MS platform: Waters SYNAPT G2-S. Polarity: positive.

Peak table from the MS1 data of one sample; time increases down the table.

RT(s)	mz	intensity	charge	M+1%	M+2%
739	600.477	5.0e2	-	-	-
739	343.317	3.9e2	-	-	-
739	911.730	3.9e2	-	-	-
739	493.401	2.3e2	-	-	-
739	618.625	4.9e2	-	-	-
739	381.270	3.5e2	-	-	-
739	1006.339	3.3e2	-	-	-
739	422.364	3.1e2	-	-	-
739	457.307	2.5e2	-	-	-
739	496.433	2.3e2	-	-	-
739	271.178	2.3e2	-	-	-
740	606.563	4.8e2	-	-	-
740	622.810	4.1e2	-	-	-
740	597.323	3.5e2	-	-	-
740	264.086	2.9e2	-	-	-
740	281.270	2.4e2	-	-	-
740	930.737	2.3e2	-	-	-
740	621.281	3.4e2	-	-	-
740	91.075	2.8e2	-	-	-
740	325.234	2.7e2	-	-	-
740	790.559	5.0e2	-	-	-
740	517.385	3.8e2	-	-	-
740	1020.355	3.3e2	-	-	-
740	345.266	3.3e2	-	-	-
740	688.525	2.5e2	-	-	-
740	526.328	2.2e2	-	-	-
740	623.301	4.8e2	-	-	-
740	133.087	4.4e2	-	-	-
740	644.506	4.0e2	-	-	-
740	517.390	2.3e2	-	-	-
740	341.326	5.0e2	-	-	-
740	760.458	3.2e2	-	-	-
740	746.529	3.0e2	-	-	-
740	350.272	2.9e2	-	-	-
740	769.129	2.9e2	-	-	-
740	565.322	2.8e2	-	-	-
740	600.490	2.7e2	-	-	-
740	447.372	2.2e2	-	-	-
741	503.693	5.1e2	-	-	-
741	928.696	4.7e2	-	-	-
741	510.702	4.2e2	-	-	-
741	363.335	2.9e2	-	-	-
741	385.085	4.1e2	-	-	-
741	617.313	3.7e2	-	-	-
741	333.360	3.1e2	-	-	-
741	730.937	2.6e2	-	-	-
741	474.420	2.4e2	-	-	-
741	335.300	3.1e2	-	-	-
741	944.717	3.0e2	-	-	-
742	163.099	4.4e2	-	-	-
742	336.149	5.1e2	-	-	-
742	797.633	3.3e2	-	-	-
742	285.357	3.0e2	-	-	-
742	805.499	2.9e2	-	-	-
742	325.239	2.4e2	-	-	-
742	768.114	3.2e2	-	-	-
742	589.312	3.0e2	-	-	-
742	301.307	5.2e2	-	-	-
742	783.654	3.8e2	1	56	-
742	504.190	3.6e2	-	-	-
742	204.111	2.9e2	-	-	-
742	361.256	2.7e2	-	-	-
742	600.297	2.7e2	-	-	-
742	508.014	2.4e2	-	-	-
743	421.359	5.1e2	-	-	-
743	385.311	2.6e2	-	-	-
743	583.336	4.6e2	-	-	-
743	804.497	4.5e2	-	-	-
743	929.698	2.8e2	-	-	-
743	625.378	2.4e2	-	-	-
743	493.405	2.2e2	-	-	-
743	577.529	5.0e2	-	-	-
743	848.523	4.8e2	-	-	-
743	1026.302	4.2e2	-	-	-
743	617.307	3.4e2	-	-	-
743	424.381	2.8e2	-	-	-
743	383.296	2.7e2	-	-	-
743	925.695	2.4e2	-	-	-
743	782.642	5.1e2	-	-	-
743	618.628	4.9e2	-	-	-
743	702.506	3.8e2	-	-	-
743	644.500	3.7e2	-	-	-
743	716.443	2.9e2	-	-	-
743	929.683	2.7e2	-	-	-
743	351.120	2.4e2	-	-	-
743	151.119	2.7e2	-	-	-
743	768.660	2.5e2	-	-	-
743	413.286	2.2e2	-	-	-
745	350.275	4.1e2	-	-	-
745	343.317	3.7e2	-	-	-
745	327.257	2.4e2	-	-	-
745	792.679	4.9e2	-	-	-
745	457.321	4.0e2	-	-	-
745	854.577	3.8e2	-	-	-
746	482.419	3.4e2	-	-	-
746	767.657	5.4e2	-	-	-
746	731.439	4.1e2	-	-	-
746	927.711	4.0e2	-	-	-
746	540.459	2.9e2	-	-	-
746	379.328	2.5e2	-	-	-
746	263.259	2.2e2	-	-	-
746	630.618	4.5e2	-	-	-
746	91.075	4.1e2	-	-	-
746	522.609	3.0e2	-	-	-
746	283.288	3.0e2	-	-	-
746	354.306	2.9e2	-	-	-
746	360.383	2.5e2	-	-	-
746	930.736	2.5e2	-	-	-
746	594.773	4.2e2	-	-	-
746	457.340	2.2e2	-	-	-
747	771.612	4.1e2	-	-	-
747	1006.321	3.1e2	-	-	-
747	955.708	2.7e2	-	-	-
747	444.350	2.4e2	-	-	-
747	780.677	2.4e2	-	-	-
747	923.684	2.3e2	-	-	-
747	393.331	5.5e2	-	-	-
747	304.322	4.7e2	-	-	-
748	272.282	5.4e2	-	-	-
748	929.739	3.4e2	-	-	-
748	443.201	3.2e2	-	-	-
748	893.543	2.8e2	-	-	-
748	614.491	2.3e2	-	-	-
748	556.456	5.5e2	-	-	-
748	954.710	4.1e2	-	-	-
748	570.433	3.9e2	-	-	-
748	910.714	3.6e2	-	-	-
748	631.629	3.2e2	-	-	-
748	325.291	3.0e2	-	-	-
748	482.420	2.3e2	-	-	-
748	399.346	2.2e2	-	-	-
748	791.559	2.2e2	-	-	-
748	614.457	3.7e2	-	-	-
748	133.109	2.5e2	-	-	-
748	658.480	2.4e2	-	-	-
748	813.599	2.3e2	-	-	-
748	810.562	4.1e2	-	-	-
748	427.228	2.9e2	-	-	-
748	955.696	2.2e2	-	-	-
748	1131.766	3.4e2	1	81	-
748	415.338	3.3e2	-	-	-
748	441.340	2.4e2	-	-	-
749	623.304	4.5e2	-	-	-
749	913.732	4.1e2	-	-	-
749	811.553	3.2e2	-	-	-
749	797.627	3.1e2	-	-	-
749	783.661	3.0e2	-	-	-
749	401.305	2.8e2	-	-	-
749	578.534	2.8e2	-	-	-
749	519.415	2.7e2	-	-	-
749	658.518	2.6e2	-	-	-
749	413.307	5.2e2	-	-	-
749	329.270	4.2e2	-	-	-
749	427.322	3.7e2	-	-	-
749	381.272	3.6e2	-	-	-
749	414.312	2.8e2	-	-	-
749	351.118	2.6e2	-	-	-
749	263.261	2.4e2	-	-	-
749	929.730	4.3e2	1	69	-
749	183.217	3.0e2	-	-	-
749	282.303	2.9e2	-	-	-
749	187.169	2.5e2	-	-	-
749	327.257	2.4e2	-	-	-
749	942.709	3.3e2	-	-	-
750	503.690	4.9e2	-	-	-
750	578.328	3.6e2	-	-	-
750	497.356	3.5e2	-	-	-
750	361.257	2.9e2	-	-	-
750	409.302	2.8e2	-	-	-
750	686.556	2.4e2	-	-	-
750	447.373	2.3e2	-	-	-
750	772.614	3.2e2	-	-	-
750	597.327	2.8e2	-	-	-
750	620.606	2.4e2	-	-	-
750	1020.358	2.3e2	-	-	-
750	944.705	2.3e2	-	-	-
750	441.316	3.1e2	-	-	-
750	761.582	2.3e2	-	-	-
750	810.553	4.0e2	-	-	-
750	415.342	3.5e2	-	-	-
750	290.108	2.7e2	-	-	-
750	457.321	2.5e2	-	-	-
750	621.351	2.4e2	-	-	-
750	790.566	4.7e2	1	66	-
750	928.688	4.3e2	-	-	-
750	594.773	3.6e2	-	-	-
750	384.590	3.6e2	-	-	-
750	570.470	3.4e2	-	-	-
750	760.469	2.5e2	-	-	-
750	405.281	2.4e2	-	-	-
750	526.407	2.2e2	-	-	-
751	943.694	3.3e2	-	-	-
751	258.303	2.8e2	-	-	-
751	517.701	2.7e2	-	-	-
751	413.285	2.6e2	-	-	-
751	417.353	2.5e2	-	-	-
752	285.356	4.4e2	-	-	-
752	383.297	2.8e2	-	-	-
752	379.325	2.8e2	-	-	-
752	227.224	3.9e2	-	-	-
